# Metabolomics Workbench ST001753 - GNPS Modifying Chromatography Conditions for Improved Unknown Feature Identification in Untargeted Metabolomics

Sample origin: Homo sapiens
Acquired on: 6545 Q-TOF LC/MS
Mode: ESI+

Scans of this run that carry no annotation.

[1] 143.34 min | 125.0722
```text
108.061|75
84.045|1000
80.048|32
78.026|80
77.037|50
69.046|64
69.032|48
57.032|63
56.049|20
43.018|49
42.035|890
```

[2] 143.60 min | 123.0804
```text
108.056|380
105.070|226
103.055|89
96.069|299
96.046|103
96.003|97
95.056|226
85.065|117
81.071|122
67.055|388
43.054|79
43.045|32
43.018|1000
41.039|371
```

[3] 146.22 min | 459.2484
```text
415.208|146
413.163|42
319.232|29
295.163|35
295.142|74
183.061|47
135.077|132
121.050|62
119.086|203
100.111|77
74.060|40
45.045|1000
```

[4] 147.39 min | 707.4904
```text
707.493|221
593.488|21
495.241|57
494.325|41
440.535|41
225.183|85
175.132|68
80.950|29
59.060|173
46.048|121
45.046|1000
```

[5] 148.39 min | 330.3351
```text
330.334|1000
328.809|22
312.741|6
312.313|11
269.081|20
196.214|5
196.169|77
191.181|5
191.142|74
161.094|68
119.084|54
112.077|7
112.056|81
64.978|80
62.058|48
45.045|105
43.046|6
43.018|124
```
